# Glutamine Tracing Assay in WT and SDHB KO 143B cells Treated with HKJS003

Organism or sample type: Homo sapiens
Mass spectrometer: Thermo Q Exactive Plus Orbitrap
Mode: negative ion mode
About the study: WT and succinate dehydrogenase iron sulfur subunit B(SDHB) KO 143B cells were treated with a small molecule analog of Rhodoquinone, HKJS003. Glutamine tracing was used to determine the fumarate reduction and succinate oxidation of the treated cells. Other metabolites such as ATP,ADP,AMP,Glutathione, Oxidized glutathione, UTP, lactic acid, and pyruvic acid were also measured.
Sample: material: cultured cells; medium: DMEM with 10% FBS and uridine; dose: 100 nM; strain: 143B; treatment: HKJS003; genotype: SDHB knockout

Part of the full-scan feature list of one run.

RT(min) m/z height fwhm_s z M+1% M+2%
15.03 111.008 6.4e4 7 - - -
15.03 95.060 6.0e4 10 - - -
15.03 226.109 5.8e4 4 - - -
15.03 245.079 5.5e4 25 - - -
15.03 250.085 5.3e4 4 - - -
15.03 163.069 5.3e4 6 - - -
15.03 233.104 5.2e4 4 - - -
15.03 233.068 5.0e4 9 - - -
15.03 226.085 5.0e4 4 - - -
15.03 221.104 5.0e4 7 - - -
15.05 98.966 5.4e4 7 - - -
15.05 125.023 5.4e4 13 - - -
15.07 196.910 6.2e4 23 - - -
15.07 116.923 5.2e4 6 - - -
15.10 127.039 5.5e4 13 - - -
15.12 161.913 7.8e4 81 - - -
15.12 101.018 5.3e4 16 - - -
15.15 125.071 5.3e4 6 - - -
15.15 130.050 5.3e4 6 - - -
15.15 195.067 5.1e4 10 - - -
15.17 218.104 9.5e4 48 - - -
15.17 187.073 6.1e4 17 - - -
15.17 216.052 5.6e4 25 - - -
15.17 209.067 5.4e4 7 - - -
15.17 152.082 5.4e4 6 - - -
15.17 124.014 5.4e4 15 - - -
15.17 233.068 5.3e4 6 - - -
15.17 122.054 5.1e4 9 - - -
15.20 151.070 5.2e4 6 - - -
15.20 207.052 5.2e4 13 - - -
15.22 188.046 7.9e4 41 - - -
15.22 109.003 7.6e4 22 - - -
15.22 132.031 6.1e4 16 - - -
15.22 156.041 6.1e4 19 - - -
15.22 76.987 5.6e4 7 - - -
15.22 204.052 5.3e4 16 - - -
15.24 141.066 7.1e4 17 - - -
15.24 118.050 6.3e4 52 - - -
15.32 112.003 6.6e4 28 - - -
15.32 76.990 5.2e4 6 - - -
15.32 88.003 5.2e4 36 - - -
15.34 90.922 5.1e4 23 - - -
15.39 128.913 5.8e4 12 - - -
15.41 98.966 5.6e4 35 - - -
15.41 99.008 5.3e4 13 - - -
15.41 200.173 5.1e4 6 - - -
15.44 216.928 5.4e4 20 - - -
15.46 117.020 2.1e5 9 - - -
15.46 124.014 5.9e4 7 - - -
15.49 215.057 6.3e4 10 - - -
15.51 72.992 6.0e4 10 - - -
15.51 118.932 6.0e4 55 - - -
15.51 122.987 5.7e4 29 - - -
15.51 136.961 5.1e4 26 - - -
15.58 117.020 2.7e5 6 - - -
15.58 87.039 6.6e4 22 - - -
15.58 186.067 6.1e4 22 - - -
15.58 194.939 5.6e4 12 - - -
15.58 95.060 5.4e4 6 - - -
15.61 181.051 5.9e4 6 - - -
15.61 216.052 5.5e4 13 - - -
15.63 169.086 6.1e4 81 - - -
15.63 90.922 5.1e4 41 - - -
15.65 151.039 5.4e4 15 - - -
15.65 216.928 5.3e4 13 - - -
15.68 199.097 6.3e4 19 - - -
15.68 96.959 6.1e4 55 - - -
15.68 196.910 6.0e4 38 - - -
15.70 117.020 2.2e5 7 - - -
15.70 217.084 6.7e4 22 - - -
15.70 121.003 5.6e4 10 - - -
15.75 140.071 5.7e4 46 - - -
15.75 235.953 5.0e4 13 - - -
15.78 155.070 5.8e4 67 - - -
15.78 140.034 5.8e4 36 - - -
15.80 74.992 2.0e5 44 - - -
15.80 209.068 6.2e4 15 - - -
15.80 101.018 5.9e4 38 - - -
15.80 119.043 5.2e4 17 - - -
15.87 162.893 6.9e4 55 - - -
15.87 113.060 6.3e4 123 - - -
15.90 149.082 6.4e4 20 - - -
15.90 176.065 5.6e4 9 - - -
15.90 194.939 5.2e4 13 - - -
15.90 192.041 5.0e4 7 - - -
15.94 169.123 5.1e4 9 - - -
15.99 124.014 9.0e4 25 - - -
15.99 137.071 7.9e4 22 - - -
16.02 128.913 6.1e4 29 - - -
16.09 72.992 9.0e4 30 - - -
16.11 191.019 6.1e4 16 - - -
16.14 118.004 1.4e5 32 - - -
16.14 109.003 1.3e5 9 - - -
16.14 112.003 8.6e4 30 - - -
16.14 165.066 8.1e4 13 - - -
16.14 174.030 8.0e4 7 - - -
16.14 217.084 7.8e4 32 - - -
16.14 216.052 7.8e4 9 - - -
16.14 132.031 7.5e4 13 - - -
16.14 93.045 7.5e4 12 - - -
16.14 106.048 7.1e4 12 - - -
16.14 131.043 6.8e4 9 - - -
16.14 149.082 6.7e4 12 - - -
16.14 195.052 6.6e4 10 - - -
16.14 123.067 6.1e4 7 - - -
16.14 192.089 5.7e4 9 - - -
16.14 226.085 5.7e4 9 - - -
16.14 187.081 5.6e4 7 - - -
16.14 199.097 5.6e4 29 - - -
16.14 172.105 5.5e4 13 - - -
16.14 151.070 5.0e4 16 - - -
16.16 122.987 6.0e4 10 - - -
16.16 188.082 5.9e4 19 - - -
16.16 130.094 5.6e4 65 - - -
16.19 197.083 6.5e4 20 - - -
16.19 200.173 6.2e4 12 - - -
16.19 99.008 5.2e4 25 - - -
16.21 151.039 5.1e4 16 - - -
16.28 216.052 6.2e4 9 - - -
16.31 172.070 9.0e4 29 - - -
16.31 131.043 6.1e4 7 - - -
16.31 145.040 5.8e4 6 - - -
16.31 122.043 5.5e4 6 - - -
16.31 191.019 5.1e4 12 - - -
16.33 192.089 5.9e4 13 - - -
16.33 196.072 5.2e4 6 - - -
16.33 199.097 5.2e4 9 - - -
16.36 196.910 5.3e4 7 - - -
16.36 106.043 5.0e4 6 - - -
16.38 200.173 5.8e4 9 - - -
16.38 155.070 5.5e4 15 - - -
16.43 161.035 5.0e4 15 - - -
